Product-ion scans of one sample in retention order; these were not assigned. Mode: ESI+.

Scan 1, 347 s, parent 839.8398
**++++ [>70%]** 781.554
**++ [10-30%]** 184.073
**+ [<10%]** 780.551

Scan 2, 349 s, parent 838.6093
**++++ [>70%]** 780.550
**++ [10-30%]** 184.073 / 838.604

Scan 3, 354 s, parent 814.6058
**++++ [>70%]** 756.549
**++ [10-30%]** 184.073 / 814.602

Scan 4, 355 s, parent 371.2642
**++++ [>70%]** 371.265
**+++ [30-70%]** 362.257
**++ [10-30%]** 162.948 / 264.268
**+ [<10%]** 118.920 / 136.930 / 180.956 / 184.073 / 195.034 / 222.033 / 236.234 / 240.030 / 294.207 / 311.001

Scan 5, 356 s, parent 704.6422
**++++ [>70%]** 184.073
**+++ [30-70%]** 185.076
**++ [10-30%]** 686.564
**+ [<10%]** 125.000 / 702.317

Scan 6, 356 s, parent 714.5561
**++++ [>70%]** 703.569
**+++ [30-70%]** 184.072 / 666.480
**++ [10-30%]** 542.488 / 573.482 / 714.556
**+ [<10%]** 704.574

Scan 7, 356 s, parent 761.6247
**++++ [>70%]** 703.571
**+++ [30-70%]** 184.074
**++ [10-30%]** 761.625

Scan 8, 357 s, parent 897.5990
**++++ [>70%]** 703.574
**++ [10-30%]** 184.073 / 897.602

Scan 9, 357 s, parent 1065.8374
**++++ [>70%]** 703.570
**+++ [30-70%]** 725.556
**++ [10-30%]** 184.073 / 666.479 / 1065.847
**+ [<10%]** 542.493

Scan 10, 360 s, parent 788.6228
**++++ [>70%]** 788.621
**++ [10-30%]** 184.073 / 603.530 / 647.499 / 730.535
**+ [<10%]** 780.550

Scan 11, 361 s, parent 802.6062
**++++ [>70%]** 744.552
**++ [10-30%]** 184.074 / 619.469 / 743.461

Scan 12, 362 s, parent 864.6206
**++++ [>70%]** 806.565
**++ [10-30%]** 184.073 / 864.617

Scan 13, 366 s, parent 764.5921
**++++ [>70%]** 706.534
**+++ [30-70%]** 623.501
**++ [10-30%]** 184.073

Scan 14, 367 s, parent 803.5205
**++++ [>70%]** 745.552
**++ [10-30%]** 184.073 / 620.470 / 744.460
**+ [<10%]** 744.551

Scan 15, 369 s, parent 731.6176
**++++ [>70%]** 184.074
**++ [10-30%]** 185.077 / 186.078
**+ [<10%]** 713.580

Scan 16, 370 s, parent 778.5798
**++++ [>70%]** 184.073 / 732.551 / 733.552
**+++ [30-70%]** 595.468 / 719.456
**+ [<10%]** 146.982 / 185.076 / 573.489 / 728.568 / 756.550

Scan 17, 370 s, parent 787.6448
**++++ [>70%]** 729.584
**+++ [30-70%]** 184.073

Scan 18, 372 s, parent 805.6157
**++++ [>70%]** 805.617
**+++ [30-70%]** 184.074
**+ [<10%]** 622.484 / 746.483 / 782.565 / 787.613

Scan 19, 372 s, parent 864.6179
**++++ [>70%]** 806.565
**++ [10-30%]** 184.074 / 864.619

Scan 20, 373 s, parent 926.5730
**++++ [>70%]** 732.550
**++ [10-30%]** 184.074 / 926.580

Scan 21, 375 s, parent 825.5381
**++++ [>70%]** 825.538
**++ [10-30%]** 478.327 / 550.326
**+ [<10%]** 184.073 / 185.075 / 367.192 / 419.249 / 478.253 / 514.290 / 550.261 / 569.294 / 623.483 / 623.503 / 640.256 / 642.533 / 653.186 / 661.435 / 697.417 / 712.267 / 766.472 / 767.564 / 772.501 / 785.446 / 806.560 / 807.569 / 808.566 / 809.578 / 809.607

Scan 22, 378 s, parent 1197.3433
**++++ [>70%]** 806.566
**+++ [30-70%]** 782.561
**++ [10-30%]** 184.072 / 804.529 / 805.552 / 807.568 / 828.552
**+ [<10%]** 758.564 / 770.582 / 780.541 / 783.566 / 784.580 / 794.573 / 796.551 / 829.540 / 829.565 / 830.557 / 854.549

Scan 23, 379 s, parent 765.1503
**++++ [>70%]** 624.504
**+++ [30-70%]** 623.499
**++ [10-30%]** 579.533 / 580.535
**+ [<10%]** 184.073 / 758.560

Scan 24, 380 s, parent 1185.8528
**++++ [>70%]** 758.563 / 782.561 / 783.571 / 806.568
**+++ [30-70%]** 184.074 / 780.540 / 1185.836
**++ [10-30%]** 185.073 / 759.567 / 781.548 / 784.569 / 804.551 / 805.545 / 805.569 / 807.553 / 807.582 / 808.594 / 828.544 / 830.562 / 832.577 / 854.565
**+ [<10%]** 125.002 / 621.472 / 772.510 / 780.579 / 796.594 / 808.561 / 809.568 / 809.595 / 829.535 / 831.552

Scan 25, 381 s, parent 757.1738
**++++ [>70%]** 184.073
**+ [<10%]** 185.069 / 185.081 / 478.337 / 755.541

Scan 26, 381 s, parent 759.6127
**++++ [>70%]** 184.073
**+++ [30-70%]** 185.075
**++ [10-30%]** 125.000 / 757.132
**+ [<10%]** 86.098 / 184.850 / 184.962 / 497.340

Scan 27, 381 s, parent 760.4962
**++++ [>70%]** 184.073
**+++ [30-70%]** 185.076
**++ [10-30%]** 186.078 / 758.131
**+ [<10%]** 125.000

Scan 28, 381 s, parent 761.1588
**++++ [>70%]** 184.074
**+++ [30-70%]** 185.076
**++ [10-30%]** 186.077
**+ [<10%]** 125.000

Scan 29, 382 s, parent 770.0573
**++++ [>70%]** 580.536
**+++ [30-70%]** 581.539 / 758.565 / 759.570
**++ [10-30%]** 184.073 / 579.532
**+ [<10%]** 597.481 / 598.484 / 721.475 / 722.473 / 752.551 / 770.060

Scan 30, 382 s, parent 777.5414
**++++ [>70%]** 777.537
**++ [10-30%]** 478.331 / 502.327
**+ [<10%]** 162.946 / 184.072 / 443.254 / 478.280 / 479.341 / 490.290 / 502.269 / 502.372 / 503.336 / 521.293 / 575.504 / 580.552 / 581.214 / 637.407 / 637.434 / 640.286 / 649.418 / 649.912 / 664.265 / 713.424 / 719.611 / 737.446 / 758.569 / 759.565 / 759.593 / 761.572 / 772.534

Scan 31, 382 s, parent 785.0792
**++++ [>70%]** 184.074
**++ [10-30%]** 185.077 / 186.077

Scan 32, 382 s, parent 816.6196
**++++ [>70%]** 758.565
**++ [10-30%]** 184.073 / 816.616

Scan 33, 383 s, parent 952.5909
**++++ [>70%]** 758.565
**++ [10-30%]** 184.073 / 952.595

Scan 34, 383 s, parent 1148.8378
**++++ [>70%]** 758.566 / 780.546
**+++ [30-70%]** 781.552
**++ [10-30%]** 184.073 / 759.569 / 782.568 / 1148.835
**+ [<10%]** 721.479

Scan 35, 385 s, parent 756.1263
**++++ [>70%]** 184.073
**+ [<10%]** 185.074

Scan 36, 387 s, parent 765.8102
**++++ [>70%]** 580.534 / 624.501
**++ [10-30%]** 579.534
**+ [<10%]** 184.072 / 623.500 / 625.518

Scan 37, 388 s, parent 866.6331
**++++ [>70%]** 808.580
**++ [10-30%]** 184.073 / 866.633

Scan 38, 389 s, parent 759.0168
**++++ [>70%]** 184.073
**+ [<10%]** 125.000 / 185.076 / 756.128

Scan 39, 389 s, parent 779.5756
**++++ [>70%]** 758.566
**+++ [30-70%]** 184.073 / 759.568
**++ [10-30%]** 779.576
**+ [<10%]** 580.539

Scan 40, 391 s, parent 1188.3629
**++++ [>70%]** 784.580
**+++ [30-70%]** 808.580
**++ [10-30%]** 184.073 / 758.565 / 759.569 / 785.581 / 807.567 / 809.585 / 1188.348
**+ [<10%]** 782.566 / 783.567 / 786.590 / 806.567 / 810.589 / 834.590

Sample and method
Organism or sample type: Homo sapiens
Sample: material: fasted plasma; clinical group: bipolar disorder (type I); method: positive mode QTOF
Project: Metabolomics Workbench ST000664 - GNPS - Nutritional Psychiatric Illness Studies
Tags: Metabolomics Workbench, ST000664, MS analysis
